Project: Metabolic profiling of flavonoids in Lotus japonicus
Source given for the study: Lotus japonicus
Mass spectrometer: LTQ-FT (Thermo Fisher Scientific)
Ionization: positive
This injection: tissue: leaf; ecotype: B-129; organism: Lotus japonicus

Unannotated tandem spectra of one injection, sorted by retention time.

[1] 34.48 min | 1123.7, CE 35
mz           Abund
=========================
863.5        3
994.6        8
995.5        3
1037.6       5
1038.4       2
1065.6       100
1066.6       64
1067.6       21
1095.6       3
1096.6       3
1105.6       24
1106.6       15
1107.7       5

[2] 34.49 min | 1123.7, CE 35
mz           Abund
=========================
863.5        2
994.6        7
995.6        4
1037.6       3
1038.6       3
1065.6       100
1066.6       60
1067.7       19
1095.6       4
1096.7       2
1105.6       22
1106.7       17
1107.7       6

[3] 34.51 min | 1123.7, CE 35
mz           Abund
=========================
863.5        2
994.6        7
995.6        4
1037.6       3
1038.5       3
1065.6       100
1066.6       55
1067.7       20
1095.6       3
1105.6       21
1106.6       14
1107.6       4

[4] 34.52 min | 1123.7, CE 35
mz           Abund
=========================
994.5        6
995.5        4
1037.6       4
1038.6       2
1065.6       100
1066.6       54
1067.7       20
1095.7       3
1105.6       26
1106.6       14
1107.7       5

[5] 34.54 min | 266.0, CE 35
mz           Abund
=========================
249.0        100

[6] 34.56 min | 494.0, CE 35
mz           Abund
=========================
193.2        7
211.1        18
229.1        18
423.2        4
441.1        8
459.0        100
476.8        24

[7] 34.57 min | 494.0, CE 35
mz           Abund
=========================
193.3        6
211.2        15
229.1        19
423.2        6
441.0        9
459.0        100
476.3        2
476.9        19

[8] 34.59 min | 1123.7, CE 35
mz           Abund
=========================
898.6        2
994.6        8
995.7        4
1037.7       3
1038.7       2
1065.7       100
1066.6       60
1067.6       19
1095.7       4
1105.7       23
1106.7       13
1107.7       4

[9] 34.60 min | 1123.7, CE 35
mz           Abund
=========================
863.6        2
994.5        8
995.6        5
1037.7       4
1038.7       3
1065.6       100
1066.7       61
1067.7       17
1095.7       3
1105.6       25
1106.7       17
1107.8       5

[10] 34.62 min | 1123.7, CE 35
mz           Abund
=========================
863.5        2
994.6        9
995.6        3
1037.7       4
1038.7       3
1065.6       100
1066.7       62
1067.7       21
1095.8       3
1105.7       21
1106.7       15
1107.8       5

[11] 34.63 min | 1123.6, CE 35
mz           Abund
=========================
994.6        9
995.6        5
1037.7       3
1038.7       2
1061.7       2
1065.6       100
1066.6       59
1067.6       17
1095.6       3
1096.6       2
1105.7       22
1106.7       16
1107.8       5

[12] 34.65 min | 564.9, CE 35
mz           Abund
=========================
287.1        10
419.0        7
433.0        100

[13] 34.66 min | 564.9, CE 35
mz           Abund
=========================
287.1        9
419.0        8
433.0        100
434.0        3

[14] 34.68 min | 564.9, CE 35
mz           Abund
=========================
287.1        10
419.0        7
433.0        100

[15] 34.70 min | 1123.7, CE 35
mz           Abund
=========================
863.4        3
948.6        2
994.6        7
995.6        5
1037.6       4
1038.5       3
1065.6       100
1066.6       60
1067.6       18
1095.6       4
1096.7       2
1105.7       23
1106.7       13
1107.7       5

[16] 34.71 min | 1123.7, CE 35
mz           Abund
=========================
994.7        5
995.6        5
1037.7       4
1038.7       3
1065.6       100
1066.6       54
1067.7       21
1095.6       3
1096.6       3
1105.7       23
1106.6       14
1107.7       4

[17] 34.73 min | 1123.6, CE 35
mz           Abund
=========================
994.5        5
995.6        4
1037.7       3
1038.7       2
1065.7       100
1066.6       59
1067.6       17
1095.6       3
1096.8       2
1105.6       22
1106.6       14
1107.7       5

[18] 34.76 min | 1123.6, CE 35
mz           Abund
=========================
863.4        2
994.6        9
995.6        4
1037.6       4
1038.7       3
1065.6       100
1066.7       61
1067.6       21
1095.7       5
1105.6       23
1106.7       14
1107.8       6

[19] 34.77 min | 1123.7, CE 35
mz           Abund
=========================
898.5        2
994.6        9
995.6        6
1037.5       2
1065.6       100
1066.6       69
1067.6       21
1095.7       4
1096.6       3
1105.6       25
1106.6       20
1107.6       5

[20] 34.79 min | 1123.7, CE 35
mz           Abund
=========================
994.7        7
995.6        3
1037.5       4
1038.6       2
1065.7       100
1066.6       62
1067.6       21
1095.6       4
1105.7       24
1106.7       14
1107.7       5

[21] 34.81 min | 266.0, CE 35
mz           Abund
=========================
249.1        100

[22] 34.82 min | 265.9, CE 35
mz           Abund
=========================
249.0        100

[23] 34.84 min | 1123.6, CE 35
mz           Abund
=========================
863.6        3
994.6        7
995.6        4
1037.6       4
1038.6       3
1062.8       2
1065.6       100
1066.6       67
1067.6       18
1095.7       2
1096.6       2
1105.7       25
1106.7       14
1107.7       5

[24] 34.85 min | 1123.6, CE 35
mz           Abund
=========================
863.5        2
864.6        2
994.6        7
995.6        5
1037.6       3
1038.6       3
1065.6       100
1066.6       62
1067.7       20
1095.7       3
1096.7       2
1105.6       23
1106.7       16
1107.7       5

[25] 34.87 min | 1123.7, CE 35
mz           Abund
=========================
863.4        2
898.5        2
994.6        6
995.6        5
1037.6       2
1038.6       3
1065.7       100
1066.6       64
1067.6       20
1095.7       3
1096.7       3
1105.7       25
1106.6       16
1107.7       6

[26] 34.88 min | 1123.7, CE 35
mz           Abund
=========================
863.5        3
994.6        8
995.7        4
1037.6       4
1038.6       3
1065.6       100
1066.6       66
1067.7       20
1095.7       5
1096.6       2
1105.7       24
1106.7       15
1107.7       6

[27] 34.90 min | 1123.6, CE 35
mz           Abund
=========================
863.5        3
994.6        8
995.6        6
1037.6       4
1038.6       3
1065.6       100
1066.6       66
1067.7       20
1095.6       5
1096.6       3
1105.6       25
1106.6       17
1107.7       5

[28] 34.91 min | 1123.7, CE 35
mz           Abund
=========================
863.6        3
864.5        2
994.7        9
995.6        6
1037.6       4
1038.7       3
1065.6       100
1066.6       68
1067.6       20
1095.7       3
1096.7       3
1105.7       28
1106.7       16
1107.7       7

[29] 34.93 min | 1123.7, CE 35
mz           Abund
=========================
863.3        2
994.6        7
995.7        5
1037.7       3
1038.6       3
1065.6       100
1066.7       60
1067.7       20
1095.7       4
1105.6       25
1106.7       16
1107.6       5

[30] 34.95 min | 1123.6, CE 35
mz           Abund
=========================
994.6        8
995.7        5
1037.7       5
1038.7       3
1065.6       100
1066.6       58
1067.7       20
1095.6       4
1096.7       3
1105.6       23
1106.7       17
1107.8       5

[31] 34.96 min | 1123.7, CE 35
mz           Abund
=========================
863.4        3
994.6        7
995.6        4
1037.7       2
1038.7       3
1065.6       100
1066.7       63
1067.8       19
1095.7       4
1096.7       2
1105.7       22
1106.6       16
1107.7       5

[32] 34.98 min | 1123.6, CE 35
mz           Abund
=========================
863.5        3
898.6        2
994.6        7
995.6        4
1037.8       3
1038.7       3
1065.6       100
1066.6       63
1067.6       22
1095.5       3
1096.6       2
1105.7       25
1106.7       15
1107.7       6

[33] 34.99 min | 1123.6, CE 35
mz           Abund
=========================
863.4        2
864.4        2
994.6        7
995.7        3
1037.7       5
1038.7       3
1065.6       100
1066.6       61
1067.7       18
1095.8       4
1105.7       23
1106.6       15
1107.7       4

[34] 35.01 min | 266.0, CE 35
mz           Abund
=========================
249.2        100

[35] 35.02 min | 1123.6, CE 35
mz           Abund
=========================
863.5        3
898.6        2
994.6        8
995.6        5
1037.8       4
1038.7       3
1065.6       100
1066.7       57
1067.6       20
1095.6       4
1096.5       3
1105.6       23
1106.7       15
1107.8       7

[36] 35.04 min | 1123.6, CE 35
mz           Abund
=========================
898.6        2
994.5        6
995.7        4
1037.5       2
1038.7       3
1065.6       100
1066.6       60
1067.6       18
1095.7       3
1105.6       19
1106.7       16
1107.8       5

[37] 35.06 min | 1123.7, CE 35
mz           Abund
=========================
863.4        2
898.6        2
994.6        7
995.6        4
1037.6       3
1038.6       2
1065.7       100
1066.6       60
1067.6       18
1095.5       4
1096.7       3
1105.6       23
1106.7       15
1107.7       5

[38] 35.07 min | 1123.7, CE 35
mz           Abund
=========================
863.6        2
994.6        8
995.6        4
1037.6       3
1038.7       3
1065.6       100
1066.6       64
1067.6       20
1095.6       3
1096.6       2
1105.6       24
1106.7       19
1107.8       5

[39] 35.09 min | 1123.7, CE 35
mz           Abund
=========================
863.5        2
994.6        6
995.6        3
1037.6       4
1065.6       100
1066.7       65
1067.6       20
1095.6       4
1096.7       2
1105.6       23
1106.6       14
1107.6       7

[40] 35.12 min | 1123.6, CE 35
mz           Abund
=========================
863.6        2
994.6        7
995.6        4
1037.7       4
1038.6       3
1065.6       100
1066.6       63
1067.7       17
1095.7       3
1096.7       2
1105.7       25
1106.6       15
1107.7       6

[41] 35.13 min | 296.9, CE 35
mz           Abund
=========================
147.0        100
165.0        5
279.1        24

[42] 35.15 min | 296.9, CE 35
mz           Abund
=========================
147.0        100
165.0        4
279.1        24

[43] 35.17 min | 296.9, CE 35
mz           Abund
=========================
147.0        100
165.0        5
279.1        22

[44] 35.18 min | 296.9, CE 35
mz           Abund
=========================
147.0        100
165.0        6
279.1        22

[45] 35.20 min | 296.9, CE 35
mz           Abund
=========================
147.0        100
165.0        5
279.2        21

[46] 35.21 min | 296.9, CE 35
mz           Abund
=========================
147.0        100
165.1        4
279.1        22

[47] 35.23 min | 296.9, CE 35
mz           Abund
=========================
147.1        100
165.0        4
279.1        17

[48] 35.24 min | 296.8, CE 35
mz           Abund
=========================
147.0        100
165.0        4
279.0        22

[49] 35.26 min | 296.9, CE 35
mz           Abund
=========================
147.0        100
165.1        5
279.1        22

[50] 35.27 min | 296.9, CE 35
mz           Abund
=========================
147.0        100
165.0        5
279.1        22

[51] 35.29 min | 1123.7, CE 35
mz           Abund
=========================
863.5        2
994.6        8
995.7        3
1037.6       3
1038.6       3
1065.6       100
1066.6       58
1067.6       19
1095.7       3
1096.7       2
1105.6       21
1106.7       16
1107.8       4

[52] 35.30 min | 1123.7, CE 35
mz           Abund
=========================
863.6        2
994.6        7
995.5        6
1037.6       3
1038.6       3
1065.6       100
1066.6       64
1067.6       16
1095.6       3
1105.7       23
1106.6       17
1107.6       7

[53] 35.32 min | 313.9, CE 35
mz           Abund
=========================
147.1        7
279.0        5
296.7        100

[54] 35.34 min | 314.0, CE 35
mz           Abund
=========================
147.1        7
279.1        5
296.1        13
296.8        100

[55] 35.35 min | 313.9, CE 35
mz           Abund
=========================
147.0        7
279.1        5
296.7        100

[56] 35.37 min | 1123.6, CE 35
mz           Abund
=========================
863.4        3
898.5        2
994.6        7
995.6        4
1037.6       3
1038.5       3
1065.6       100
1066.6       59
1067.7       18
1095.6       3
1096.7       3
1105.6       22
1106.7       16
1107.8       4

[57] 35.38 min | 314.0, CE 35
mz           Abund
=========================
147.1        6
279.1        5
296.7        100

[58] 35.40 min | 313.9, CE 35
mz           Abund
=========================
147.0        6
279.2        5
296.7        100

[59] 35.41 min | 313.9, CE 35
mz           Abund
=========================
147.1        6
279.1        5
296.7        100

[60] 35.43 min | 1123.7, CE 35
mz           Abund
=========================
863.5        2
864.6        2
994.7        7
995.6        5
1037.7       4
1038.7       2
1065.6       100
1066.6       63
1067.6       20
1095.6       3
1096.7       3
1105.6       24
1106.7       15
1107.7       5
